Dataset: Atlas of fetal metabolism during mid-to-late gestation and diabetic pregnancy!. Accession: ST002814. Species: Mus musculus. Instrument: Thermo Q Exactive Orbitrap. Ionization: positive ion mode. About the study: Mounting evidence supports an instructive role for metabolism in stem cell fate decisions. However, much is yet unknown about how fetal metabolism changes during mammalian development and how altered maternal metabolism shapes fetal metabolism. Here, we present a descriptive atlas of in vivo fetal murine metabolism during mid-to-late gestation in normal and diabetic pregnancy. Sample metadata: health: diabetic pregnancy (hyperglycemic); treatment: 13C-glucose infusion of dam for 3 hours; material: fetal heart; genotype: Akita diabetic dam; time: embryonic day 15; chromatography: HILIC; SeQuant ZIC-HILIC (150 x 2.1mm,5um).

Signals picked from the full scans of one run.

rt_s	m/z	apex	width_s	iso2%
979	774.717	1.4e4	35	-
979	508.795	1.3e4	25	-
979	78.964	1.3e4	24	-
979	670.726	1.3e4	31	-
979	671.725	1.1e4	28	-
979	770.681	1.1e4	21	-
979	694.683	1.0e4	41	-
979	660.733	1.0e4	35	-
979	98.926	1.0e4	14	-
979	588.716	1.0e4	28	-
979	651.747	1.0e4	31	-
979	408.838	9.3e3	17	-
979	692.734	9.0e3	35	-
979	300.850	8.2e3	14	-
979	798.698	7.3e3	28	-
982	276.832	1.5e5	17	-
982	360.814	1.4e5	24	-
982	218.866	1.1e5	21	-
982	338.832	8.7e4	17	-
982	232.842	8.4e4	17	-
982	444.796	8.0e4	48	-
982	382.796	7.5e4	48	-
982	606.753	7.1e4	28	-
982	460.770	5.9e4	21	-
982	238.876	5.8e4	21	-
982	262.856	5.8e4	21	-
982	300.812	5.7e4	24	-
982	628.735	5.6e4	41	-
982	140.918	5.6e4	21	-
982	338.806	5.5e4	28	-
982	376.788	5.1e4	17	-
982	422.814	4.9e4	21	-
982	644.709	4.7e4	21	43
982	314.787	4.6e4	17	-
982	288.007	4.6e4	31	-
982	622.727	4.6e4	17	-
982	243.981	4.5e4	28	-
982	180.872	4.0e4	21	-
982	506.797	3.9e4	28	-
982	728.691	3.9e4	25	45
982	278.830	3.8e4	17	-
982	522.771	3.7e4	21	-
982	362.812	3.6e4	24	-
982	544.753	3.5e4	21	-
982	744.664	2.8e4	21	-
982	608.751	2.8e4	45	28
982	340.830	2.8e4	17	-
982	234.840	2.8e4	17	-
982	160.909	2.7e4	21	-
982	438.788	2.6e4	14	-
982	446.794	2.6e4	48	-
982	354.780	2.4e4	21	-
982	164.898	2.3e4	21	-
982	706.708	2.2e4	21	-
982	384.794	2.0e4	45	-
982	630.733	2.0e4	38	-
982	624.725	1.9e4	17	-
982	160.896	1.9e4	21	-
982	750.672	1.9e4	38	-
982	482.752	1.8e4	25	-
982	462.768	1.8e4	21	-
982	928.604	1.7e4	17	-
982	560.727	1.7e4	17	-
982	766.646	1.7e4	21	-
982	340.804	1.6e4	21	-
982	378.786	1.6e4	21	-
982	421.173	1.6e4	59	-
982	316.785	1.6e4	17	-
982	400.768	1.5e4	14	-
982	850.629	1.5e4	21	-
982	790.690	1.5e4	25	-
982	625.730	1.4e4	14	-
982	504.735	1.4e4	35	-
982	746.663	1.4e4	17	-
982	424.812	1.3e4	28	-
982	524.769	1.3e4	14	-
982	687.699	1.2e4	14	-
982	866.602	1.2e4	14	-
982	659.734	1.2e4	35	-
982	582.708	1.2e4	28	-
982	778.667	1.2e4	21	-
982	546.751	1.2e4	49	-
982	717.699	1.1e4	14	-
982	782.619	1.1e4	14	-
982	240.874	9.8e3	14	-
986	398.770	3.4e4	21	-
986	198.923	2.9e4	59	-
986	277.095	2.7e4	62	-
986	660.683	2.3e4	14	-
986	828.647	2.2e4	21	-
986	666.691	1.7e4	21	-
986	232.040	1.7e4	48	-
986	566.734	1.6e4	42	-
986	678.711	1.6e4	28	-
986	420.752	1.5e4	21	-
986	636.720	1.3e4	38	-
986	709.712	1.2e4	21	-
986	667.721	1.2e4	38	-
986	844.620	1.2e4	14	-
986	830.646	1.1e4	17	-
986	648.711	8.8e3	17	-
986	542.690	8.6e3	38	-
986	332.162	8.6e3	45	-
986	594.728	7.8e3	38	-
986	279.093	6.4e3	382	-
989	160.881	2.1e4	21	-
989	160.925	1.9e4	35	-
989	898.655	7.6e3	24	-
989	934.611	7.2e3	28	-
993	112.980	2.3e4	42	-
993	89.069	1.8e4	31	-
993	746.719	6.9e3	14	-
993	589.746	6.8e3	21	-
996	240.886	1.6e4	59	-
996	621.747	7.1e3	21	-
996	117.103	6.6e3	378	-
1000	224.913	3.0e4	56	-
1000	274.910	1.2e4	14	-
1000	234.918	1.2e4	14	-
1000	580.813	1.0e4	14	-
1000	494.768	1.0e4	18	-
1000	412.823	9.9e3	14	-
1000	718.726	9.8e3	14	-
1000	296.918	8.4e3	14	-
1000	152.972	8.2e3	17	-
1000	456.813	7.9e3	14	-
1003	238.180	6.0e3	274	-
1003	252.144	5.6e3	368	-
1003	148.097	4.9e3	368	-
1003	250.180	4.7e3	21	-
1007	212.116	8.4e3	35	-
1007	201.113	5.3e3	364	-
1013	660.683	1.9e4	17	-
1013	624.725	1.5e4	24	-
1013	844.621	8.4e3	14	-
1013	402.782	6.8e3	17	-
1013	866.603	6.1e3	14	-
1013	442.774	5.4e3	17	-
1017	376.788	4.5e4	21	-
1017	314.787	3.8e4	21	-
1017	278.830	2.3e4	24	-
1017	438.788	2.3e4	21	-
1017	476.744	1.7e4	21	-
1017	320.837	1.7e4	35	-
1017	378.786	1.5e4	21	-
1017	638.700	1.3e4	14	-
1017	336.810	1.2e4	17	-
1017	538.745	1.2e4	14	-
1017	662.680	1.0e4	17	-
1017	316.785	9.9e3	21	-
1017	524.769	9.4e3	21	-
1017	454.727	8.6e3	21	-
1017	440.787	7.9e3	14	-
1017	682.663	7.6e3	14	-
1017	177.879	7.5e3	21	-
1017	478.742	7.1e3	14	-
1017	118.101	4.3e3	25	-
1021	254.865	1.7e4	24	-
1021	332.789	1.6e4	21	-
1021	438.753	1.3e4	31	-
1021	356.806	1.2e4	31	-
1021	216.909	1.1e4	31	-
1021	334.789	5.6e3	14	-
1021	222.966	4.8e3	35	-
1024	250.843	3.5e4	24	-
1024	316.815	2.7e4	31	-
1024	172.920	2.6e4	31	-
1024	238.891	2.5e4	35	-
1024	212.012	1.6e4	38	-
1024	174.896	1.4e4	28	-
1024	212.852	1.4e4	24	-
1024	274.858	1.2e4	28	-
1024	422.778	9.9e3	35	-
1024	332.842	8.4e3	17	-
1024	282.881	8.3e3	28	-
1024	235.903	8.2e3	25	-
1024	372.781	8.1e3	17	-
1024	252.841	8.0e3	17	-
1024	360.829	7.3e3	28	-
1024	212.912	7.0e3	21	-
1024	318.814	6.7e3	21	-
1024	294.886	5.6e3	14	-
1024	274.826	5.6e3	21	-
1024	198.899	5.2e3	17	-
1024	101.071	4.4e3	142	-
1024	113.071	4.2e3	75	-
1027	234.870	5.6e4	31	-
1027	194.877	4.4e4	28	-
1027	196.879	1.9e4	31	-
1027	218.892	1.6e4	21	-
1027	152.920	1.3e4	28	-
1027	112.932	1.2e4	49	-
1027	316.868	9.8e3	25	-
1027	304.863	8.5e3	38	-
1027	244.925	8.0e3	46	-
1027	157.980	7.3e3	31	-
1027	516.843	7.2e3	31	-
1027	250.897	6.9e3	17	-
1027	504.722	6.7e3	24	-
1027	371.990	6.3e3	24	-
